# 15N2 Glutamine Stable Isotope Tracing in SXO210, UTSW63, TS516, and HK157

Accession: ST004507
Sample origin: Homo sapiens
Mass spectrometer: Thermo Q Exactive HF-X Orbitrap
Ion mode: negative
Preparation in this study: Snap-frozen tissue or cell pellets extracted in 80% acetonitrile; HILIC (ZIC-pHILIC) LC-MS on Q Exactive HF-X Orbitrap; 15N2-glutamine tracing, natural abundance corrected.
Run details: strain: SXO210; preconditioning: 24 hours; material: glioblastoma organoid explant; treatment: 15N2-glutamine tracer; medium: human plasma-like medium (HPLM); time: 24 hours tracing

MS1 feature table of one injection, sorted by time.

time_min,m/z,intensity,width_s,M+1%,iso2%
12.72,173.104,2.1e5,22,-,-
12.74,194.946,5.6e4,8,-,-
12.74,299.026,4.6e4,15,-,-
12.74,131.071,3.9e4,20,-,-
12.76,263.012,6.4e4,27,-,-
12.76,143.021,5.9e4,12,-,-
12.76,156.944,5.2e4,32,-,-
12.76,490.840,5.1e4,20,-,-
12.76,194.912,4.3e4,8,-,-
12.76,103.004,4.1e4,17,-,-
12.76,233.154,4.1e4,10,-,-
12.76,173.000,3.9e4,16,-,-
12.78,121.039,1.0e5,10,-,-
12.78,221.066,5.3e4,13,-,-
12.78,282.958,5.2e4,38,-,-
12.78,97.029,4.9e4,8,-,-
12.80,165.003,2.1e5,12,-,-
12.80,165.036,1.9e5,15,-,-
12.80,166.062,1.2e5,24,-,-
12.80,176.895,9.3e4,25,-,-
12.80,185.082,7.2e4,7,-,-
12.80,335.902,6.9e4,62,-,-
12.80,123.009,6.6e4,35,-,-
12.80,234.976,5.6e4,84,-,-
12.80,260.976,5.2e4,20,-,-
12.80,112.052,5.2e4,43,-,-
12.80,138.028,3.8e4,14,-,-
12.82,121.032,2.6e5,7,-,-
12.82,121.026,2.6e5,18,-,-
12.82,121.004,2.5e5,7,-,-
12.82,96.960,1.8e5,39,-,-
12.82,119.032,1.0e5,10,-,-
12.82,116.960,7.6e4,12,-,-
12.82,177.040,7.1e4,18,-,-
12.83,165.014,6.4e5,14,-,-
12.83,165.897,5.2e4,8,-,-
12.83,556.869,4.9e4,24,-,-
12.85,76.970,2.3e5,6,-,-
12.85,225.253,1.6e5,13,-,-
12.85,302.890,5.6e4,8,-,-
12.85,213.186,4.3e4,8,-,-
12.87,114.936,2.9e5,196,-,-
12.87,155.037,7.6e4,21,-,-
12.87,292.946,7.0e4,33,-,-
12.87,118.051,5.1e4,35,-,-
12.87,248.057,4.7e4,35,-,-
12.87,255.238,4.7e4,48,-,-
12.87,89.026,4.4e4,12,-,-
12.89,137.996,1.5e5,106,-,-
12.89,313.053,5.6e4,50,-,-
12.89,159.030,4.6e4,18,-,-
12.89,90.010,4.0e4,18,-,-
12.89,94.963,4.0e4,28,-,-
12.91,124.004,6.3e4,28,-,-
12.91,440.883,5.8e4,23,-,-
12.91,88.988,5.1e4,40,-,-
12.91,163.004,4.4e4,8,-,-
12.91,340.203,3.9e4,15,-,-
12.93,165.031,3.1e5,8,-,-
12.93,165.005,1.9e5,7,-,-
12.93,298.932,6.1e4,39,-,-
12.93,129.038,4.0e4,14,-,-
12.95,106.041,1.4e5,12,-,-
12.95,133.014,8.2e4,20,-,-
12.95,184.938,7.2e4,107,-,-
12.95,209.934,6.8e4,37,-,-
12.95,99.020,6.6e4,69,-,-
12.95,125.024,4.9e4,9,-,-
12.95,234.872,4.8e4,12,-,-
12.95,164.463,4.0e4,8,-,-
12.95,199.134,3.9e4,10,-,-
12.95,141.055,3.7e4,9,-,-
12.97,99.009,8.3e4,15,-,-
12.97,240.051,7.7e4,14,-,-
12.97,80.917,6.8e4,39,-,-
12.97,239.140,6.0e4,29,-,-
12.97,128.037,4.3e4,14,-,-
12.99,320.062,4.2e5,10,13,-
12.99,121.055,3.4e5,10,-,-
12.99,165.578,5.1e4,7,-,-
12.99,342.044,4.6e4,9,-,-
12.99,94.038,4.1e4,15,-,-
12.99,174.041,4.0e4,12,-,-
12.99,76.032,3.7e4,10,-,-
12.99,281.248,3.7e4,9,-,-
13.01,300.490,6.1e4,29,-,-
13.01,185.082,5.9e4,36,-,-
13.01,71.014,5.1e4,16,-,-
13.01,352.104,4.9e4,10,-,-
13.01,282.207,4.8e4,23,-,-
13.03,208.934,4.2e5,125,-,-
13.03,121.005,3.7e5,20,-,-
13.03,165.029,2.9e5,6,-,-
13.03,77.040,2.9e5,10,-,-
13.03,74.025,2.8e5,39,-,-
13.03,302.052,2.3e5,9,-,-
13.03,140.986,9.3e4,36,-,-
13.03,173.082,6.6e4,13,-,-
13.03,299.026,5.1e4,16,-,-
13.03,95.986,3.6e4,5,-,-
